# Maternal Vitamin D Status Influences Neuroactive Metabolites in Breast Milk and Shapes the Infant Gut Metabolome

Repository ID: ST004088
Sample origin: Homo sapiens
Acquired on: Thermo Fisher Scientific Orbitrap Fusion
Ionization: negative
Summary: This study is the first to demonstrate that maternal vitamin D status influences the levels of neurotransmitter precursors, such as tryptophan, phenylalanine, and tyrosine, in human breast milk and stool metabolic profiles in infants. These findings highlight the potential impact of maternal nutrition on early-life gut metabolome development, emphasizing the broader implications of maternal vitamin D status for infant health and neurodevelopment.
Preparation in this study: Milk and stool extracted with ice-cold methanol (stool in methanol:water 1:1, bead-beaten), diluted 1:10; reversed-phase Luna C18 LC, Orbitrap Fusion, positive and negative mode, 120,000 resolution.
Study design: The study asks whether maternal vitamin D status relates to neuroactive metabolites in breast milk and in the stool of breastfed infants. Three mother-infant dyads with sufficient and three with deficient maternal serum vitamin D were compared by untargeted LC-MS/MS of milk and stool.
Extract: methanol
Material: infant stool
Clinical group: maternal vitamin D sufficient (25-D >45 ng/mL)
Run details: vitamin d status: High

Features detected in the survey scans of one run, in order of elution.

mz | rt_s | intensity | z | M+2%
213.0857 | 108 | 4.1e4 | - | -
582.8771 | 108 | 3.7e4 | 1 | 23
634.8903 | 108 | 1.8e4 | - | -
498.9158 | 108 | 6.0e4 | 1 | 15
156.9755 | 108 | 5.7e4 | - | -
358.0242 | 108 | 2.9e4 | - | -
530.8652 | 108 | 2.8e4 | - | -
314.9322 | 108 | 2.6e4 | - | -
387.8746 | 108 | 2.5e4 | - | -
262.9189 | 108 | 2.4e4 | - | -
598.8517 | 108 | 2.3e4 | - | -
410.8645 | 108 | 2.0e4 | - | -
246.9449 | 109 | 4.7e4 | - | -
566.9027 | 109 | 3.1e4 | 1 | -
330.9059 | 109 | 1.8e4 | - | -
452.9227 | 110 | 1.1e5 | 1 | -
394.8903 | 110 | 6.1e4 | - | -
280.9083 | 110 | 1.8e4 | - | -
433.0218 | 110 | 1.8e4 | - | -
173.1044 | 111 | 8.5e4 | 1 | -
128.9595 | 111 | 4.7e4 | - | -
552.8584 | 111 | 4.4e4 | - | -
349.0601 | 111 | 3.5e4 | - | -
462.8777 | 111 | 2.9e4 | - | -
588.8973 | 111 | 2.8e4 | - | -
620.8451 | 111 | 2.6e4 | - | -
309.0792 | 111 | 2.6e4 | - | -
426.0117 | 111 | 2.1e4 | - | -
468.8967 | 112 | 1.3e5 | 1 | 9
371.9006 | 112 | 7.6e4 | - | -
536.8844 | 112 | 6.6e4 | - | -
241.0919 | 112 | 6.0e4 | - | -
484.8707 | 112 | 5.7e4 | 1 | 15
520.9104 | 112 | 5.3e4 | - | -
416.8830 | 112 | 5.1e4 | - | -
348.8954 | 112 | 5.0e4 | - | -
290.0371 | 112 | 4.6e4 | 1 | -
604.8712 | 112 | 3.9e4 | - | -
439.8883 | 112 | 3.9e4 | 1 | -
281.0731 | 112 | 2.8e4 | - | -
417.0478 | 112 | 2.8e4 | - | -
424.9197 | 112 | 2.5e4 | - | -
455.8623 | 112 | 2.2e4 | - | -
507.8759 | 112 | 2.2e4 | - | -
326.9031 | 112 | 3.9e4 | - | -
312.9424 | 113 | 7.2e4 | - | -
110.9699 | 114 | 3.9e4 | - | -
155.0656 | 114 | 1.8e4 | - | -
202.0713 | 114 | 2.2e4 | - | -
303.9133 | 115 | 3.4e4 | - | -
162.9824 | 115 | 2.9e4 | - | -
258.9160 | 116 | 2.7e4 | - | -
117.0192 | 117 | 6.1e4 | - | -
184.9159 | 117 | 2.4e4 | - | -
216.9392 | 117 | 1.9e4 | - | -
117.9286 | 118 | 5.2e4 | - | -
145.0506 | 118 | 4.0e4 | - | -
295.0522 | 118 | 2.6e4 | - | -
117.0192 | 119 | 5.9e4 | - | -
121.0294 | 119 | 4.6e4 | - | -
202.0715 | 119 | 1.8e4 | - | -
118.0508 | 120 | 4.7e4 | - | -
124.0073 | 120 | 4.6e4 | - | -
172.0227 | 121 | 1.1e5 | 1 | -
145.0506 | 121 | 3.7e4 | - | -
236.0152 | 121 | 3.5e4 | - | -
213.0493 | 121 | 3.4e4 | - | -
173.0931 | 121 | 2.4e4 | - | -
232.9628 | 121 | 2.2e4 | - | -
186.0384 | 121 | 7.9e4 | 1 | -
129.0557 | 122 | 8.7e4 | - | -
132.0302 | 122 | 7.4e4 | - | -
233.9706 | 122 | 4.2e4 | - | -
128.0353 | 123 | 1.2e5 | - | -
214.0333 | 123 | 8.5e4 | 1 | -
147.0492 | 123 | 6.1e4 | - | -
117.9286 | 123 | 6.1e4 | - | -
242.0759 | 123 | 2.0e4 | - | -
168.0278 | 123 | 5.6e4 | - | -
145.0506 | 123 | 3.9e4 | - | -
244.0939 | 124 | 5.0e4 | 1 | -
273.0706 | 124 | 3.3e4 | 1 | -
276.0050 | 124 | 1.9e4 | - | -
245.0755 | 124 | 1.9e4 | - | -
147.0491 | 125 | 1.0e5 | - | -
162.0772 | 125 | 6.6e4 | - | -
321.1300 | 125 | 3.1e4 | - | -
287.0860 | 125 | 2.5e4 | - | -
307.1146 | 125 | 2.4e4 | - | -
104.0352 | 125 | 9.9e4 | 1 | -
187.1088 | 125 | 5.9e4 | 1 | -
143.0349 | 125 | 3.7e4 | - | -
155.0462 | 125 | 3.2e4 | - | -
117.0192 | 126 | 6.0e4 | - | -
191.9948 | 126 | 2.5e4 | - | -
131.0825 | 127 | 1.1e5 | 1 | -
202.0841 | 127 | 2.5e4 | - | -
202.0850 | 127 | 2.0e4 | - | -
303.9998 | 127 | 2.4e4 | - | -
321.0150 | 127 | 2.2e4 | 1 | -
315.0809 | 128 | 6.8e4 | 1 | -
117.9286 | 128 | 6.1e4 | - | -
223.9326 | 128 | 4.0e4 | - | -
245.9708 | 128 | 3.2e4 | - | -
130.0509 | 128 | 2.7e4 | - | -
284.0987 | 128 | 1.0e5 | 1 | -
293.0425 | 128 | 6.0e4 | 1 | -
126.0031 | 128 | 6.0e4 | - | -
139.0513 | 128 | 3.0e4 | - | -
268.1039 | 128 | 2.5e4 | - | -
271.0041 | 128 | 2.0e4 | - | -
145.0507 | 129 | 3.3e4 | - | -
282.1194 | 129 | 3.9e4 | - | -
304.0706 | 130 | 9.9e4 | 1 | 5
262.1045 | 130 | 7.8e4 | - | -
102.0559 | 130 | 7.4e4 | - | -
117.9286 | 130 | 5.9e4 | - | -
318.0153 | 130 | 2.5e4 | - | -
214.0027 | 130 | 2.0e4 | - | -
346.0101 | 131 | 5.6e4 | - | -
354.1514 | 131 | 3.6e4 | - | -
351.0254 | 131 | 2.8e4 | - | -
143.0350 | 131 | 9.5e4 | - | -
215.0328 | 131 | 5.0e4 | - | -
249.0221 | 131 | 4.6e4 | - | -
196.0728 | 131 | 2.3e4 | - | -
326.1090 | 132 | 9.3e4 | 1 | 10
288.0759 | 132 | 2.3e4 | - | -
331.9946 | 132 | 1.8e4 | - | -
164.0387 | 132 | 5.1e4 | - | -
342.1401 | 132 | 2.7e4 | 1 | -
146.0493 | 132 | 2.5e4 | - | -
379.0204 | 133 | 4.8e4 | 1 | -
145.0506 | 133 | 3.7e4 | 1 | -
344.1017 | 133 | 3.2e4 | - | -
143.0350 | 133 | 1.0e5 | 1 | -
226.0650 | 134 | 8.2e4 | - | -
180.0594 | 134 | 7.4e4 | 1 | -
101.0243 | 134 | 7.0e4 | - | -
112.9855 | 134 | 6.0e4 | - | -
159.0299 | 134 | 1.9e4 | - | -
147.0494 | 135 | 1.3e5 | - | -
223.0460 | 135 | 9.8e4 | - | -
325.1250 | 135 | 5.9e4 | 1 | -
245.1143 | 135 | 5.8e4 | - | -
269.0515 | 135 | 3.3e4 | 1 | -
113.0243 | 135 | 8.2e4 | - | -
371.1192 | 135 | 7.3e4 | - | -
117.9286 | 135 | 6.2e4 | - | -
412.0308 | 135 | 3.8e4 | - | -
245.0779 | 135 | 2.8e4 | - | -
396.0358 | 135 | 2.6e4 | - | -
388.1175 | 135 | 1.9e4 | - | -
488.1622 | 136 | 2.6e4 | 1 | -
131.0349 | 137 | 5.3e4 | - | -
129.0557 | 137 | 8.4e4 | - | -
126.0031 | 138 | 3.0e4 | - | -
387.1142 | 139 | 1.1e5 | - | -
395.1781 | 139 | 2.2e4 | - | -
383.1669 | 139 | 1.9e4 | - | -
339.1404 | 139 | 1.0e5 | 1 | -
353.1198 | 139 | 4.2e4 | - | -
341.1085 | 139 | 3.8e4 | 1 | -
308.0986 | 139 | 2.9e4 | 1 | -
431.1041 | 139 | 2.2e4 | - | -
347.0305 | 139 | 2.1e4 | - | -
258.0565 | 142 | 4.2e4 | - | -
145.0506 | 142 | 3.6e4 | - | -
142.0509 | 142 | 3.2e4 | - | -
193.0354 | 142 | 3.0e4 | - | -
461.1512 | 142 | 2.5e4 | 1 | -
259.9864 | 142 | 2.1e4 | - | -
400.1458 | 142 | 2.0e4 | - | -
195.0510 | 142 | 1.2e5 | 1 | -
117.9286 | 142 | 7.1e4 | - | -
264.0726 | 142 | 4.5e4 | - | -
232.9026 | 142 | 2.1e4 | - | -
173.0931 | 142 | 1.9e4 | - | -
101.0243 | 143 | 1.0e5 | - | -
338.0183 | 143 | 7.4e4 | - | -
428.1408 | 143 | 6.9e4 | 1 | -
453.0575 | 143 | 4.1e4 | 1 | -
305.0989 | 143 | 3.0e4 | - | -
420.0471 | 143 | 2.6e4 | - | -
356.1195 | 143 | 2.0e4 | - | -
233.0779 | 144 | 9.1e4 | 1 | -
135.0298 | 144 | 4.4e4 | - | -
160.0615 | 144 | 3.6e4 | - | -
149.0455 | 144 | 1.1e5 | - | -
279.0833 | 144 | 1.9e4 | - | -
121.0294 | 146 | 4.6e4 | - | -
145.0506 | 146 | 4.4e4 | - | -
113.0243 | 146 | 3.5e4 | - | -
118.9985 | 146 | 2.2e4 | - | -
370.1351 | 147 | 4.7e4 | 1 | -
299.0982 | 147 | 3.3e4 | - | -
143.0462 | 147 | 2.4e4 | - | -
105.0192 | 148 | 1.1e5 | - | -
165.0768 | 148 | 1.0e5 | 1 | -
163.0612 | 148 | 8.5e4 | - | -
